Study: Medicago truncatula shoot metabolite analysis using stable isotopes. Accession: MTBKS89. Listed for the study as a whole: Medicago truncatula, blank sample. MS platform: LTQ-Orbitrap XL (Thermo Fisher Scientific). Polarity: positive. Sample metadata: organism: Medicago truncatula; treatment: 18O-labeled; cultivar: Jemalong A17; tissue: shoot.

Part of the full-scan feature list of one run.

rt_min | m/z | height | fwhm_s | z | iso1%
35.57 | 1076.073 | 1.3e6 | 10 | 1 | 54
35.57 | 1075.071 | 1.1e6 | 10 | - | -
35.77 | 119.620 | 7.7e5 | 16 | 3 | 11
35.81 | 1075.571 | 2.3e7 | 16 | 1 | 56
35.81 | 1073.567 | 1.1e7 | 16 | 1 | 61
35.81 | 1071.563 | 3.3e6 | 16 | 1 | 61
35.81 | 1069.558 | 1.8e6 | 16 | 1 | 62
35.81 | 119.508 | 1.4e6 | 16 | 3 | 18
35.81 | 119.286 | 6.9e5 | 11 | - | -
35.81 | 577.776 | 6.6e5 | 31 | 2 | 58
36.00 | 496.340 | 1.4e6 | 34 | 1 | 26
36.46 | 249.206 | 1.7e6 | 17 | 1 | 14
36.46 | 271.188 | 1.4e6 | 16 | 1 | 14
36.54 | 694.401 | 7.6e5 | 9 | 1 | 37
36.54 | 677.375 | 6.5e5 | 9 | 1 | 39
36.59 | 387.180 | 7.6e6 | 11 | 1 | 23
36.59 | 404.207 | 6.7e6 | 12 | 1 | 24
36.59 | 409.162 | 2.8e6 | 14 | 1 | 26
36.59 | 790.380 | 1.6e6 | 9 | 1 | 47
36.59 | 795.336 | 1.0e6 | 9 | 1 | 51
36.62 | 432.238 | 4.7e6 | 16 | 1 | 26
37.17 | 1161.571 | 3.9e6 | 13 | 1 | 60
37.17 | 1159.567 | 2.1e6 | 13 | 1 | 61
37.71 | 929.513 | 1.2e6 | 15 | 1 | 48
37.71 | 927.509 | 7.1e5 | 13 | 1 | 49
37.85 | 364.321 | 6.5e5 | 10 | 1 | 25
37.92 | 476.278 | 1.1e6 | 12 | 1 | 26
40.09 | 779.542 | 1.5e6 | 308 | - | -
40.33 | 518.325 | 1.9e6 | 14 | 1 | 28
40.42 | 478.293 | 2.0e6 | 11 | 1 | 26
40.87 | 497.311 | 1.4e6 | 11 | 1 | 27
40.87 | 532.349 | 9.9e5 | 11 | 1 | 29
40.87 | 537.304 | 6.5e5 | 11 | 1 | 29
40.90 | 778.539 | 3.1e6 | 302 | - | -
41.02 | 358.368 | 1.9e6 | 11 | 1 | 23
41.20 | 478.293 | 1.1e6 | 13 | 1 | 25
41.23 | 518.325 | 1.6e6 | 14 | 1 | 27
41.38 | 374.363 | 1.6e6 | 10 | 1 | 26
41.77 | 170.097 | 7.0e5 | 7 | 1 | 14
41.89 | 213.149 | 8.3e5 | 13 | 1 | 12
41.89 | 215.153 | 8.2e5 | 13 | 1 | 12
42.13 | 740.523 | 1.4e6 | 253 | - | -
42.22 | 589.428 | 7.3e5 | 13 | 1 | 46
43.77 | 454.293 | 1.9e6 | 13 | 1 | 22
44.21 | 520.340 | 1.9e6 | 20 | 1 | 29
45.06 | 338.342 | 3.7e6 | 78 | - | -
45.21 | 339.345 | 8.3e5 | 82 | 1 | 13
45.36 | 716.557 | 8.4e5 | 64 | - | -
45.80 | 520.340 | 1.2e6 | 27 | 1 | 30
46.33 | 954.616 | 5.9e6 | 64 | 1 | 57
46.33 | 959.571 | 2.8e6 | 69 | 1 | 58
46.33 | 757.526 | 1.2e6 | 57 | - | -
46.36 | 937.589 | 1.1e6 | 55 | - | -
46.36 | 595.473 | 8.8e5 | 53 | 1 | 42
46.36 | 777.542 | 6.6e5 | 55 | - | -
46.54 | 613.483 | 1.2e7 | 57 | 1 | 43
46.54 | 775.536 | 3.1e6 | 55 | 1 | 53
46.54 | 784.586 | 8.3e5 | 435 | 1 | 48
46.57 | 758.570 | 5.3e6 | 479 | 1 | 47
46.57 | 335.258 | 7.2e5 | 57 | 1 | 25
47.41 | 714.507 | 2.4e6 | 115 | 1 | 44
47.93 | 638.440 | 1.1e6 | 32 | 1 | 36
48.35 | 284.295 | 1.4e6 | 29 | 1 | 20
48.35 | 937.586 | 1.3e6 | 58 | 1 | 54
48.35 | 933.635 | 1.1e6 | 56 | - | -
48.38 | 591.499 | 2.1e6 | 52 | 1 | 42
48.51 | 932.631 | 2.1e6 | 56 | - | -
48.54 | 827.492 | 8.3e5 | 14 | 1 | 48
48.84 | 310.311 | 1.5e6 | 30 | 1 | 22
49.04 | 688.525 | 9.6e5 | 25 | 1 | 40
49.35 | 616.502 | 8.3e5 | 49 | - | -
49.41 | 799.534 | 1.5e6 | 55 | 1 | 50
49.44 | 794.578 | 2.9e6 | 53 | 1 | 51
49.44 | 615.499 | 1.9e6 | 47 | - | -
49.50 | 825.477 | 9.3e5 | 11 | 1 | 49
49.85 | 680.481 | 8.1e5 | 125 | 1 | 47
50.49 | 609.296 | 5.8e6 | 27 | 1 | 37
50.61 | 607.292 | 1.5e6 | 27 | - | -
51.34 | 280.264 | 8.7e6 | 14 | 1 | 19
51.34 | 263.237 | 6.9e5 | 14 | 1 | 19
51.44 | 734.567 | 1.5e6 | 25 | 1 | 43
51.88 | 829.508 | 1.4e6 | 18 | 1 | 49
51.88 | 824.553 | 9.0e5 | 18 | 1 | 49
52.78 | 734.567 | 2.1e6 | 32 | 1 | 43
53.04 | 429.373 | 6.8e5 | 45 | 1 | 28
53.15 | 956.632 | 7.4e5 | 26 | 1 | 61
53.15 | 961.587 | 7.2e5 | 27 | 1 | 58
53.22 | 605.423 | 8.7e5 | 18 | 1 | 42
53.22 | 603.419 | 7.6e5 | 18 | 1 | 43
53.78 | 797.518 | 2.2e6 | 24 | 1 | 50
53.97 | 613.483 | 1.7e6 | 35 | 1 | 43
53.97 | 820.594 | 6.6e5 | 26 | 1 | 50
54.20 | 792.563 | 3.9e6 | 52 | 1 | 49
54.92 | 811.497 | 1.6e6 | 20 | 1 | 50
54.92 | 806.542 | 7.0e5 | 20 | 1 | 48
54.98 | 282.279 | 1.2e7 | 17 | 1 | 20
55.21 | 628.196 | 7.8e5 | 13 | 1 | 45
56.31 | 572.437 | 6.8e5 | 30 | 1 | 41
56.31 | 553.430 | 6.5e5 | 18 | 1 | 40
56.77 | 796.594 | 8.6e5 | 21 | 1 | 53
56.81 | 801.550 | 1.0e6 | 20 | 1 | 50
56.88 | 124.087 | 6.9e5 | 8 | - | -
56.88 | 247.167 | 6.9e5 | 6 | - | -
56.88 | 1121.625 | 6.8e5 | 8 | 1 | 65
56.91 | 569.298 | 4.2e6 | 8 | - | -
